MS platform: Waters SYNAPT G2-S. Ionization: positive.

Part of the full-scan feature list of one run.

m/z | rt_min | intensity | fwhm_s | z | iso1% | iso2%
136.064 | 2.70 | 2.8e2 | 2 | - | - | -
457.588 | 2.72 | 3.2e2 | 4 | - | - | -
912.176 | 2.72 | 2.6e2 | 1 | 1 | 53 | -
475.561 | 2.72 | 3.9e2 | 2 | - | - | -
183.114 | 2.72 | 2.8e2 | 2 | - | - | -
912.168 | 2.73 | 4.7e2 | 1 | 1 | 29 | 18
475.559 | 2.75 | 3.0e2 | 2 | - | - | -
303.099 | 2.76 | 2.5e2 | 1 | - | - | -
405.169 | 2.76 | 3.0e2 | 1 | - | - | -
303.102 | 2.77 | 3.3e2 | 1 | - | - | -
467.579 | 2.77 | 2.8e2 | 1 | - | - | -
508.002 | 2.77 | 2.8e2 | 1 | - | - | -
124.026 | 2.78 | 4.3e2 | 3 | - | - | -
280.099 | 2.81 | 4.6e2 | 3 | - | - | -
447.582 | 2.82 | 3.3e2 | 4 | - | - | -
136.063 | 2.82 | 3.2e2 | 3 | - | - | -
194.118 | 2.83 | 4.8e2 | 8 | - | - | -
82.998 | 2.83 | 4.0e2 | 3 | - | - | -
183.113 | 2.83 | 2.5e2 | 2 | - | - | -
457.589 | 2.84 | 2.6e2 | 1 | - | - | -
128.954 | 2.84 | 3.9e2 | 1 | - | - | -
457.088 | 2.86 | 4.1e2 | 2 | - | - | -
912.165 | 2.86 | 2.9e2 | 2 | - | - | -
256.965 | 2.87 | 4.8e2 | 3 | - | - | -
385.066 | 2.87 | 2.6e2 | 3 | - | - | -
124.025 | 2.89 | 4.7e2 | 3 | - | - | -
384.565 | 2.91 | 5.3e2 | 3 | 2 | 25 | -
467.581 | 2.91 | 3.6e2 | 2 | - | - | -
475.560 | 2.92 | 3.0e2 | 3 | - | - | -
150.114 | 2.92 | 2.3e2 | 3 | - | - | -
457.086 | 2.93 | 4.8e2 | 2 | - | - | -
194.120 | 2.93 | 3.1e2 | 1 | - | - | -
128.954 | 2.93 | 2.4e2 | 1 | - | - | -
508.006 | 2.93 | 2.4e2 | 2 | - | - | -
467.571 | 2.94 | 2.8e2 | 2 | - | - | -
140.002 | 2.94 | 2.8e2 | 2 | - | - | -
183.115 | 2.96 | 3.4e2 | 2 | - | - | -
136.062 | 2.97 | 3.2e2 | 1 | - | - | -
194.118 | 2.98 | 3.8e2 | 5 | - | - | -
183.112 | 2.99 | 3.1e2 | 2 | - | - | -
111.091 | 2.99 | 3.4e2 | 1 | - | - | -
140.003 | 3.00 | 4.5e2 | 3 | - | - | -
150.113 | 3.00 | 3.1e2 | 3 | - | - | -
457.587 | 3.04 | 3.1e2 | 3 | - | - | -
183.114 | 3.04 | 2.6e2 | 4 | - | - | -
136.062 | 3.07 | 3.5e2 | 2 | - | - | -
183.115 | 3.07 | 2.8e2 | 2 | - | - | -
447.582 | 3.07 | 2.4e2 | 1 | - | - | -
384.565 | 3.08 | 3.7e2 | 4 | - | - | -
140.004 | 3.08 | 3.1e2 | 1 | - | - | -
124.025 | 3.09 | 5.4e2 | 6 | - | - | -
912.163 | 3.09 | 2.5e2 | 1 | - | - | -
457.087 | 3.11 | 4.0e2 | 1 | - | - | -
82.998 | 3.12 | 4.1e2 | 2 | - | - | -
475.559 | 3.12 | 3.1e2 | 1 | - | - | -
150.113 | 3.13 | 3.5e2 | 1 | - | - | -
384.566 | 3.13 | 3.9e2 | 2 | - | - | -
111.092 | 3.15 | 2.9e2 | 3 | - | - | -
256.965 | 3.17 | 5.3e2 | 7 | - | - | -
194.118 | 3.18 | 4.8e2 | 3 | - | - | -
194.122 | 3.24 | 2.4e2 | 3 | - | - | -
456.585 | 3.25 | 4.8e2 | 1 | - | - | -
150.113 | 3.27 | 2.8e2 | 2 | - | - | -
128.954 | 3.27 | 3.2e2 | 2 | - | - | -
456.586 | 3.28 | 4.2e2 | 3 | - | - | -
150.113 | 3.30 | 2.8e2 | 2 | - | - | -
194.118 | 3.30 | 5.4e2 | 5 | - | - | -
214.954 | 3.30 | 2.6e2 | 3 | - | - | -
124.026 | 3.31 | 4.5e2 | 2 | - | - | -
149.023 | 3.31 | 3.1e2 | 4 | - | - | -
140.003 | 3.31 | 3.0e2 | 1 | - | - | -
256.963 | 3.32 | 3.7e2 | 2 | - | - | -
912.162 | 3.32 | 2.8e2 | 1 | - | - | -
82.998 | 3.33 | 3.2e2 | 2 | - | - | -
171.149 | 3.34 | 2.6e2 | 1 | - | - | -
428.036 | 3.34 | 3.8e2 | 2 | - | - | -
136.062 | 3.36 | 3.1e2 | 2 | - | - | -
384.566 | 3.37 | 3.3e2 | 2 | - | - | -
150.112 | 3.37 | 3.2e2 | 1 | - | - | -
140.002 | 3.43 | 2.8e2 | 3 | - | - | -
384.565 | 3.46 | 2.4e2 | 4 | - | - | -
171.150 | 3.47 | 2.5e2 | 1 | - | - | -
140.004 | 3.50 | 2.5e2 | 1 | - | - | -
183.113 | 3.55 | 3.3e2 | 1 | - | - | -
428.034 | 3.55 | 3.5e2 | 3 | - | - | -
214.955 | 3.56 | 4.0e2 | 1 | - | - | -
140.002 | 3.57 | 3.2e2 | 2 | - | - | -
128.955 | 3.58 | 2.7e2 | 5 | - | - | -
384.563 | 3.58 | 4.2e2 | 1 | - | - | -
136.062 | 3.58 | 3.1e2 | 1 | - | - | -
456.586 | 3.58 | 3.3e2 | 2 | - | - | -
428.039 | 3.59 | 5.2e2 | 8 | - | - | -
280.097 | 3.59 | 5.7e2 | 5 | - | - | -
214.953 | 3.66 | 2.8e2 | 2 | - | - | -
456.591 | 3.67 | 2.5e2 | 2 | - | - | -
384.566 | 3.67 | 4.0e2 | 1 | - | - | -
183.113 | 3.68 | 2.3e2 | 1 | - | - | -
140.003 | 3.70 | 3.1e2 | 2 | - | - | -
183.113 | 3.73 | 3.6e2 | 3 | - | - | -
150.113 | 3.73 | 3.5e2 | 2 | - | - | -
